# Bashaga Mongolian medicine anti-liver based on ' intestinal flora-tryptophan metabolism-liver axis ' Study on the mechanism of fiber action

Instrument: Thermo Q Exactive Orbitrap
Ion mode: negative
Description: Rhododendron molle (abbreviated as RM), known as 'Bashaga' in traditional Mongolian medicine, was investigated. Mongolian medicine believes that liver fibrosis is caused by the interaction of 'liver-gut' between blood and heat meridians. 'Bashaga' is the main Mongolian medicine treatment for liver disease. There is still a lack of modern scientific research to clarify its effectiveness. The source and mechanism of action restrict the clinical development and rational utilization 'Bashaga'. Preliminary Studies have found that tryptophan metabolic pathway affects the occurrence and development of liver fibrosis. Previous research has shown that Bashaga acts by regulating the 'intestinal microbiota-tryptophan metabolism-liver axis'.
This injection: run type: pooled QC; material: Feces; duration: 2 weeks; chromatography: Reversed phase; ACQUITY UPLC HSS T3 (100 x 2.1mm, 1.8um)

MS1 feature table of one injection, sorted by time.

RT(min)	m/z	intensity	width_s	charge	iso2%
3.95	525.3433	1.9e5	28	-	-
3.95	493.3175	1.8e5	35	-	-
3.95	176.8360	1.7e5	6	-	-
3.95	465.2492	1.6e5	11	-	-
3.95	255.8220	1.5e5	24	-	-
3.95	395.2439	1.5e5	45	-	-
3.95	501.2851	1.4e5	20	-	-
3.95	257.8192	1.4e5	20	-	-
3.95	449.2906	1.4e5	11	-	-
3.95	539.2678	1.4e5	13	-	-
3.95	495.3330	1.4e5	28	-	-
3.95	178.8330	1.4e5	6	-	-
3.95	226.8236	1.4e5	22	-	-
3.95	481.2805	1.3e5	26	-	-
3.95	489.2863	1.3e5	24	-	-
3.95	307.1551	1.2e5	6	-	-
3.95	145.8611	1.1e5	22	-	-
3.95	373.2231	1.1e5	35	-	-
3.95	539.3588	1.1e5	24	-	-
3.95	311.1864	1.1e5	28	-	-
3.95	414.2321	1.1e5	13	-	-
3.95	466.3253	1.1e5	24	-	-
3.95	465.2857	1.0e5	22	-	-
3.95	436.2555	1.0e5	30	-	-
3.95	355.2128	9.0e4	26	-	-
3.95	225.9262	8.8e4	20	-	-
3.95	335.1864	8.4e4	15	-	-
3.95	161.8747	8.0e4	15	-	-
3.95	486.2247	7.9e4	11	-	-
3.95	416.1828	7.6e4	11	-	-
3.95	541.2834	7.1e4	26	-	-
3.95	349.1683	6.5e4	17	-	-
3.95	447.2751	6.5e4	26	-	-
3.95	134.0460	5.8e4	65	-	-
3.95	587.3254	5.7e4	13	-	-
3.99	279.1601	2.9e5	9	-	-
3.99	293.1394	2.2e5	11	-	-
3.99	278.6065	6.5e4	17	-	-
4.03	244.0436	4.7e5	7	-	-
4.03	517.0985	2.7e5	9	-	-
4.03	425.3025	2.4e5	13	-	-
4.03	361.2862	1.8e5	7	-	-
4.03	379.2968	6.2e4	9	-	-
4.06	271.1340	4.2e5	7	-	-
4.06	367.2490	3.0e5	9	-	-
4.06	503.3379	2.0e5	9	-	-
4.06	553.3388	2.0e5	17	1	-
4.06	429.3333	2.0e5	7	-	-
4.06	316.1168	1.8e5	20	-	-
4.06	813.4637	1.6e5	7	-	-
4.06	553.3202	1.5e5	9	-	-
4.10	347.1864	2.5e5	9	-	-
4.10	245.8946	2.1e5	28	-	-
4.10	355.2491	1.9e5	17	-	-
4.10	343.1186	1.8e5	9	-	-
4.10	497.3487	1.3e5	15	-	-
4.10	503.2324	1.3e5	13	-	-
4.10	277.1080	1.1e5	15	-	-
4.10	185.8649	1.0e5	41	-	-
4.10	209.9485	7.7e4	20	-	-
4.10	283.1915	5.4e4	15	-	-
4.10	374.1049	5.1e4	9	-	-
4.10	213.8825	5.0e4	11	-	-
4.10	354.2372	4.7e4	9	-	-
4.14	216.8763	5.1e5	26	-	-
4.14	293.1066	3.9e5	13	-	-
4.14	186.8968	3.2e5	22	-	-
4.14	170.8832	1.9e5	30	-	-
4.14	240.9018	5.8e4	15	-	-
4.17	373.1689	3.7e5	9	-	-
4.17	357.0616	3.3e5	6	-	-
4.17	581.2788	3.3e5	13	-	-
4.17	553.2105	3.3e5	19	1	-
4.17	421.1868	2.7e5	11	-	-
4.17	569.3149	2.6e5	9	-	-
4.17	375.1825	2.3e5	9	-	-
4.17	485.2908	2.2e5	6	-	-
4.17	517.3172	2.1e5	9	1	-
4.17	519.3331	1.5e5	30	-	-
4.17	357.1343	1.2e5	6	-	-
4.17	163.0391	7.2e4	23	-	-
4.17	407.2442	4.0e4	15	-	-
4.17	551.1944	3.1e4	15	-	-
4.21	334.8633	6.9e4	23	-	-
4.24	397.0380	2.8e5	10	-	-
4.24	111.0187	1.3e5	26	-	-
4.24	134.0348	1.1e5	12	-	-
4.24	122.0347	1.0e5	17	-	-
4.24	125.0345	1.0e5	15	-	-
4.24	136.0504	8.5e4	13	-	-
4.24	148.0505	7.6e4	19	-	-
4.24	138.0296	5.6e4	17	-	-
4.24	123.0075	5.5e4	39	-	-
4.24	131.0351	2.3e4	15	-	-
4.28	106.0397	2.6e5	10	-	-
4.28	109.0394	1.7e5	8	-	-
4.28	424.7834	9.9e4	17	-	-
4.28	325.8541	8.0e4	19	-	-
4.28	137.0345	7.7e4	17	-	-
4.28	127.0137	6.9e4	82	-	-
4.28	349.8670	6.9e4	19	-	-
4.28	278.8533	6.3e4	15	-	-
4.28	491.1193	5.4e4	8	-	-
4.28	132.0555	4.6e4	19	-	-
4.28	130.0399	4.5e4	19	-	-
4.31	102.9474	4.3e5	17	-	-
4.31	308.8638	2.6e5	17	-	-
4.31	503.3015	2.3e5	8	-	-
4.31	565.2478	1.8e5	8	-	-
4.31	262.8582	1.4e5	17	-	-
4.31	352.8535	9.0e4	28	-	-
4.31	408.7886	8.0e4	17	-	-
4.31	498.7841	7.3e4	17	-	-
4.31	342.8439	7.0e4	8	-	-
4.31	482.7889	6.1e4	17	-	-
4.31	165.0547	3.5e4	48	-	-
4.34	567.2993	4.6e5	8	1	-
4.34	671.2752	4.5e5	7	1	-
4.34	941.5105	3.7e5	6	1	-
4.34	211.1334	3.5e5	9	-	-
4.34	675.3062	3.1e5	10	1	-
4.34	321.1705	3.0e5	7	-	-
4.34	473.2909	2.8e5	13	-	-
4.34	373.1689	2.8e5	15	1	-
4.34	474.3306	2.8e5	15	1	-
4.34	463.3067	2.7e5	26	-	-
4.34	346.0593	2.6e5	9	-	-
4.34	349.2019	2.5e5	28	-	-
4.34	167.1431	2.4e5	7	-	-
4.34	115.9194	1.8e5	7	-	-
4.34	459.2753	1.6e5	8	-	-
4.34	565.2832	1.6e5	8	-	-
4.34	403.2699	1.4e5	8	-	-
4.34	369.2283	1.3e5	30	-	-
4.34	399.2374	1.0e5	15	-	-
4.34	489.2859	8.9e4	15	-	-
4.34	415.1791	8.9e4	18	-	-
4.34	379.2489	8.6e4	7	-	-
4.34	408.1774	8.2e4	26	-	-
4.34	419.2803	7.5e4	26	-	-
4.34	505.2807	6.9e4	7	-	-
4.34	401.2180	6.5e4	7	-	-
4.34	433.1901	6.3e4	9	-	-
4.34	206.0452	5.0e4	39	-	-
4.34	467.2103	4.8e4	15	-	-
4.34	151.0390	4.7e4	21	-	-
4.34	357.1918	4.5e4	22	-	-
4.34	311.1866	4.3e4	26	-	-
4.34	487.2699	4.0e4	13	-	-
4.34	413.1628	4.0e4	22	-	-
4.34	177.0912	3.6e4	21	-	-
4.34	473.2752	3.6e4	29	-	-
4.34	394.2317	2.7e4	22	-	-
4.38	503.3379	3.3e5	11	1	-
4.38	359.2803	2.2e5	13	1	-
4.38	341.1967	1.7e5	11	-	-
4.38	483.2730	1.1e5	29	1	-
4.42	379.2126	1.4e5	11	-	-
4.42	481.3169	1.0e5	13	-	-
4.42	385.1681	7.3e4	17	-	-
4.42	339.1270	6.4e4	9	-	-
4.42	286.6220	6.1e4	15	-	-
4.42	431.1735	5.1e4	13	-	-
4.42	541.3156	2.6e4	10	-	-
4.45	409.1721	3.3e5	9	-	-
4.45	526.3205	3.2e5	9	1	11
4.45	365.2332	2.6e5	11	-	-
4.45	299.1862	2.4e5	9	-	-
4.45	535.2735	7.2e4	13	-	-
4.45	363.1814	7.0e4	18	-	-
4.45	355.2125	6.9e4	35	-	-
4.45	551.3031	6.9e4	15	-	-
4.45	387.2388	5.2e4	24	-	-
4.45	369.1376	5.0e4	9	-	-
4.45	417.2643	4.7e4	20	-	-
4.45	329.1031	3.6e4	20	-	-
4.45	229.9154	3.4e4	18	-	-
4.49	485.2908	2.9e5	11	1	-
4.49	280.6217	1.3e5	20	2	-
4.49	475.2682	1.1e5	11	1	-
4.49	403.2489	9.0e4	28	-	-
4.49	361.2028	8.3e4	13	-	-
4.49	552.3188	5.7e4	15	-	-
4.49	239.1285	4.3e4	30	-	-
4.49	519.2958	3.3e4	24	-	-
4.49	515.3216	2.9e4	9	-	-
4.49	520.3354	2.5e4	9	-	-
4.53	323.1862	2.8e5	13	-	-
4.53	293.1394	1.9e5	15	-	-
4.53	353.2333	1.2e5	26	-	-
4.53	855.4737	8.7e4	13	-	-
4.53	517.3171	7.8e4	15	-	-
4.53	415.2337	5.7e4	15	-	-
4.56	186.8968	3.1e5	50	-	-
4.56	521.3481	2.2e5	11	1	-
4.56	188.8939	1.0e5	50	-	-
4.56	279.1600	6.6e4	9	-	-
4.56	297.1706	6.2e4	20	-	-
4.56	339.2173	3.2e4	42	-	-
4.56	467.3015	2.7e4	13	-	-
